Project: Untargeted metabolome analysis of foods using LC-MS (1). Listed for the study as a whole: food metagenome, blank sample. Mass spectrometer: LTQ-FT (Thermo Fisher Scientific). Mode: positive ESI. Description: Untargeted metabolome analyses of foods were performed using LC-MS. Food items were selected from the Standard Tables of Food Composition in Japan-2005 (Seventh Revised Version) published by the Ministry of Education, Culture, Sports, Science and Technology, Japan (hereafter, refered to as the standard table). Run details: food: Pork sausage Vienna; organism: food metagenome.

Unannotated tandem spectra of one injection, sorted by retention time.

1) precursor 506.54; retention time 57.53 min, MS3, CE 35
• [181.114, 2]
• [311.465, 4]
• [447.338, 100]
• [448.392, 38]

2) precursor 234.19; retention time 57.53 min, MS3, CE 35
• [93.032, 4]
• [97.991, 4]
• [106.934, 5]
• [109.949, 22]
• [119.076, 3]
• [121.077, 5]
• [123.469, 6]
• [124.206, 14]
• [125.092, 14]
• [126.049, 3]
• [132.997, 3]
• [138.053, 3]
• [139.996, 32]
• [142.129, 7]
• [145.163, 7]
• [147.089, 2]
• [149.115, 6]
• [157.113, 2]
• [159.106, 64]
• [161.086, 30]
• [163.006, 5]
• [164.048, 5]
• [166.080, 2]
• [173.151, 4]
• [174.180, 20]
• [175.178, 11]
• [176.157, 8]
• [177.151, 11]
• [184.527, 2]
• [187.187, 3]
• [189.093, 3]
• [192.118, 3]
• [201.112, 100]
• [202.081, 19]
• [216.140, 23]
• [216.997, 25]

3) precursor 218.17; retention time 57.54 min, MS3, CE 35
• [94.957, 12]
• [118.997, 4]
• [120.916, 17]
• [136.995, 27]
• [138.040, 100]
• [145.083, 15]
• [159.198, 12]
• [172.940, 8]
• [188.971, 6]
• [191.327, 4]
• [201.173, 65]

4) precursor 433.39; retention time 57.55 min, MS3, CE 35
• [387.375, 13]
• [405.315, 16]
• [415.364, 100]
• [418.231, 4]

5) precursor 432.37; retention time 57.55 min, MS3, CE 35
• [284.341, 3]
• [386.117, 17]
• [387.392, 5]
• [400.112, 13]
• [404.245, 25]
• [414.336, 80]
• [415.279, 100]
• [418.296, 15]

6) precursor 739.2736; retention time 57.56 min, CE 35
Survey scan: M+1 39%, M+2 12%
• [414.352, 16]
• [432.268, 100]
• [721.420, 3]

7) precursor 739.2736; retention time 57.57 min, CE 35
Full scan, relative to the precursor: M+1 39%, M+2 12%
• [386.351, 3]
• [405.396, 2]
• [414.141, 6]
• [415.389, 14]
• [432.268, 54]
• [433.343, 100]
• [554.709, 4]
• [609.638, 3]
• [697.363, 6]
• [721.568, 3]
• [722.340, 5]

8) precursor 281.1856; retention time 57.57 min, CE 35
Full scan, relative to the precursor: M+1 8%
• [152.071, 3]
• [153.085, 2]
• [159.128, 2]
• [201.128, 10]
• [218.202, 34]
• [234.149, 100]
• [235.082, 10]
• [263.183, 3]

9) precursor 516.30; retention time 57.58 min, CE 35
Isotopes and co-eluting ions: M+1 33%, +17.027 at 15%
• [330.314, 2]
• [439.275, 7]
• [449.369, 6]
• [462.439, 26]
• [480.188, 33]
• [483.815, 3]
• [498.162, 100]
• [498.815, 4]

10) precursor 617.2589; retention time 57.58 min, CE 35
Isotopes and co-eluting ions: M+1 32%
• [235.780, 4]
• [331.087, 5]
• [419.331, 5]
• [454.974, 4]
• [459.928, 6]
• [487.015, 4]
• [503.221, 2]
• [503.950, 3]
• [518.398, 2]
• [519.366, 3]
• [522.717, 5]
• [525.419, 5]
• [532.381, 4]
• [557.142, 3]
• [579.568, 8]
• [581.603, 12]
• [585.875, 3]
• [586.724, 2]
• [599.287, 100]
• [600.554, 4]

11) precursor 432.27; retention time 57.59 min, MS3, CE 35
• [386.327, 16]
• [404.303, 19]
• [414.257, 100]

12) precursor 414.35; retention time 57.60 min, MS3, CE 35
• [291.392, 4]
• [341.421, 4]
• [342.419, 2]
• [354.464, 2]
• [384.208, 3]
• [386.420, 100]
• [387.374, 2]
• [397.166, 9]
• [399.297, 50]
